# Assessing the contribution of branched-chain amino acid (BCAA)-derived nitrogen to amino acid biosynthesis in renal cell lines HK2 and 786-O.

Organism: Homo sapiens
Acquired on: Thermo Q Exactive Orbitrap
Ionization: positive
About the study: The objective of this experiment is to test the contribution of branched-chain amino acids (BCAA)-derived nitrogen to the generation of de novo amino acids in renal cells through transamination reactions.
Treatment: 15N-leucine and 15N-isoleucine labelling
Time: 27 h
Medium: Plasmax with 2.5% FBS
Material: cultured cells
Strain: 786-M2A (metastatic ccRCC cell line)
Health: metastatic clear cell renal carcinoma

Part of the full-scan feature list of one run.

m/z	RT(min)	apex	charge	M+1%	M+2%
618.945	20.23	8.9e4	-	-	-
82.014	20.23	8.8e4	-	-	-
277.094	20.25	1.5e5	-	-	-
136.075	20.27	1.0e6	-	-	-
98.984	20.27	8.5e5	-	-	-
215.164	20.27	1.7e5	-	-	-
124.041	20.27	1.5e5	-	-	-
212.032	20.27	1.2e5	-	-	-
236.149	20.27	1.2e5	-	-	-
163.029	20.27	9.4e4	-	-	-
199.179	20.27	9.1e4	-	-	-
709.790	20.27	8.9e4	-	-	-
212.104	20.30	2.1e5	-	-	-
124.097	20.30	1.4e5	-	-	-
251.054	20.32	1.1e5	-	-	-
122.060	20.32	9.4e4	-	-	-
127.075	20.32	8.9e4	-	-	-
227.127	20.34	9.9e4	-	-	-
98.984	20.36	8.1e5	-	-	-
136.075	20.41	1.0e6	-	-	-
127.111	20.41	1.2e5	-	-	-
212.060	20.41	9.4e4	-	-	-
139.050	20.45	1.6e5	-	-	-
143.039	20.47	9.4e5	1	5	-
88.075	20.47	8.8e5	-	-	-
332.278	20.47	3.1e5	1	22	-
132.076	20.47	1.6e5	-	-	-
304.265	20.47	1.0e5	-	-	-
140.997	20.49	2.7e5	-	-	-
136.075	20.51	1.0e6	-	-	-
98.984	20.51	9.0e5	-	-	-
182.023	20.51	6.7e5	-	-	-
125.038	20.51	1.5e5	-	-	-
159.007	20.51	9.9e4	-	-	-
143.010	20.51	8.8e4	-	-	-
212.985	20.53	9.5e4	-	-	-
197.016	20.56	1.1e5	-	-	-
304.233	20.60	9.3e4	-	-	-
123.040	20.62	8.3e5	-	-	-
98.984	20.64	8.3e5	-	-	-
374.062	20.64	2.6e5	-	-	-
127.074	20.64	8.7e4	-	-	-
120.023	20.66	1.6e5	-	-	-
236.897	20.66	1.1e5	-	-	-
463.146	20.68	1.0e5	-	-	-
145.018	20.68	8.8e4	-	-	-
88.075	20.71	8.5e5	-	-	-
143.039	20.73	9.5e5	-	-	-
376.059	20.73	1.0e5	-	-	-
275.103	20.75	1.2e5	-	-	-
166.046	20.77	1.9e5	-	-	-
304.263	20.77	9.8e4	-	-	-
212.064	20.79	1.3e5	-	-	-
136.075	20.81	1.0e6	-	-	-
372.065	20.83	3.1e5	-	-	-
445.164	20.83	1.2e5	-	-	-
119.039	20.86	3.3e5	-	-	-
284.196	20.86	2.2e5	-	-	-
216.066	20.88	7.9e5	-	-	-
223.050	20.90	1.3e5	-	-	-
236.072	20.99	2.6e5	-	-	-
215.094	20.99	1.4e5	-	-	-
214.098	21.01	2.8e5	-	-	-
212.105	21.01	2.3e5	-	-	-
202.068	21.01	1.3e5	-	-	-
304.265	21.01	1.1e5	-	-	-
212.109	21.01	9.3e4	-	-	-
88.075	21.03	8.7e5	-	-	-
462.145	21.03	2.2e5	-	-	-
232.040	21.03	2.1e5	-	-	-
256.058	21.03	1.1e5	-	-	-
236.112	21.05	5.4e5	-	-	-
159.065	21.05	2.3e5	-	-	-
252.048	21.05	1.2e5	-	-	-
288.224	21.07	9.2e5	-	-	-
196.080	21.07	3.1e5	-	-	-
181.028	21.07	1.2e5	-	-	-
188.091	21.07	9.2e4	-	-	-
212.125	21.09	1.2e5	-	-	-
212.084	21.12	2.3e5	-	-	-
240.170	21.12	1.4e5	-	-	-
154.086	21.12	1.1e5	-	-	-
173.092	21.12	1.1e5	-	-	-
304.229	21.12	1.0e5	-	-	-
306.253	21.14	2.8e5	-	-	-
227.102	21.14	1.8e5	-	-	-
79.021	21.14	1.7e5	-	-	-
212.127	21.14	1.4e5	-	-	-
168.068	21.14	1.2e5	-	-	-
100.039	21.14	1.1e5	-	-	-
195.087	21.16	5.2e5	-	-	-
122.081	21.16	2.1e5	-	-	-
213.094	21.16	1.6e5	-	-	-
329.024	21.16	1.0e5	-	-	-
141.091	21.18	2.2e5	-	-	-
143.106	21.18	1.3e5	-	-	-
201.159	21.18	1.1e5	-	-	-
126.052	21.18	1.0e5	-	-	-
556.440	21.18	9.1e4	-	-	-
136.075	21.20	1.1e6	-	-	-
527.433	21.20	1.2e5	-	-	-
614.481	21.20	9.5e4	-	-	-
232.190	21.22	5.8e5	-	-	-
343.294	21.22	1.0e5	-	-	-
406.221	21.22	9.7e4	-	-	-
217.069	21.22	9.6e4	-	-	-
251.175	21.24	4.4e5	-	-	-
424.362	21.24	3.1e5	1	25	-
254.173	21.24	2.0e5	-	-	-
512.414	21.24	1.3e5	-	-	-
482.404	21.26	4.0e5	1	32	-
468.388	21.26	2.0e5	-	-	-
261.159	21.26	1.4e5	-	-	-
267.171	21.26	9.0e4	-	-	-
260.221	21.29	5.4e5	1	20	-
438.378	21.29	4.8e5	1	30	-
496.419	21.29	1.8e5	-	-	-
540.445	21.29	1.6e5	-	-	-
227.175	21.29	9.1e4	-	-	-
212.164	21.29	8.9e4	-	-	-
316.187	21.31	9.6e5	1	19	-
452.393	21.31	3.1e5	1	28	-
380.336	21.31	2.8e5	1	26	-
106.086	21.31	2.5e5	-	-	-
332.161	21.31	2.2e5	-	-	-
172.133	21.31	2.2e5	-	-	-
220.133	21.31	1.9e5	-	-	-
169.085	21.31	8.9e4	-	-	-
98.984	21.33	1.2e6	-	-	-
394.352	21.33	5.1e5	1	20	-
282.203	21.33	2.0e5	-	-	-
109.101	21.33	1.8e5	-	-	-
313.190	21.33	1.5e5	-	-	-
161.096	21.33	1.4e5	-	-	-
256.175	21.33	1.3e5	-	-	-
330.217	21.33	1.1e5	-	-	-
326.208	21.35	2.5e5	-	-	-
154.122	21.35	1.7e5	-	-	-
121.966	21.35	1.6e5	-	-	-
234.185	21.35	1.3e5	-	-	-
271.201	21.35	9.5e4	-	-	-
154.058	21.35	9.1e4	-	-	-
350.325	21.37	3.6e5	1	21	-
408.367	21.37	3.0e5	-	-	-
336.310	21.37	2.1e5	-	-	-
348.028	21.37	2.0e5	-	-	-
329.025	21.37	1.1e5	-	-	-
304.265	21.37	1.0e5	-	-	-
199.179	21.37	1.0e5	-	-	-
247.226	21.39	1.8e5	-	-	-
294.206	21.39	9.6e4	-	-	-
237.196	21.41	2.4e5	-	-	-
338.265	21.44	7.4e5	1	19	-
290.185	21.44	4.0e5	1	15	-
364.341	21.44	2.3e5	-	-	-
238.180	21.44	2.0e5	-	-	-
130.966	21.44	1.6e5	-	-	-
230.247	21.44	1.5e5	-	-	-
209.164	21.44	1.4e5	-	-	-
228.195	21.44	1.1e5	-	-	-
264.252	21.44	1.1e5	-	-	-
224.164	21.44	1.0e5	-	-	-
327.027	21.44	1.0e5	-	-	-
181.122	21.44	9.7e4	-	-	-
123.964	21.44	8.8e4	-	-	-
275.257	21.46	1.9e5	-	-	-
150.026	21.46	1.2e5	-	-	-
206.102	21.46	9.3e4	-	-	-
278.211	21.46	9.1e4	-	-	-
301.140	21.48	1.6e5	-	-	-
292.284	21.48	1.5e5	-	-	-
196.169	21.48	1.1e5	-	-	-
156.076	21.48	8.7e4	-	-	-
279.158	21.50	1.2e6	-	-	-
258.278	21.50	2.4e5	-	-	-
244.226	21.50	2.2e5	-	-	-
366.297	21.50	1.3e5	-	-	-
354.239	21.50	1.0e5	-	-	-
344.315	21.52	2.5e5	-	-	-
205.085	21.52	1.9e5	-	-	-
180.101	21.52	1.8e5	-	-	-
208.169	21.52	1.5e5	-	-	-
315.252	21.52	1.2e5	-	-	-
306.299	21.52	1.1e5	-	-	-
165.091	21.54	1.2e5	-	-	-
235.180	21.54	1.0e5	-	-	-
221.153	21.54	9.7e4	-	-	-
252.159	21.54	9.4e4	-	-	-
144.976	21.57	9.3e4	-	-	-
272.257	21.59	1.4e5	-	-	-
172.169	21.59	1.1e5	-	-	-
98.984	21.61	9.2e5	-	-	-
85.051	21.61	1.7e5	-	-	-
200.200	21.63	2.6e5	-	-	-
212.104	21.63	1.4e5	-	-	-
220.169	21.65	9.2e5	1	16	-
202.180	21.65	4.3e5	-	-	-
222.185	21.65	8.9e4	-	-	-
247.180	21.67	1.1e5	-	-	-
228.232	21.69	1.4e5	-	-	-
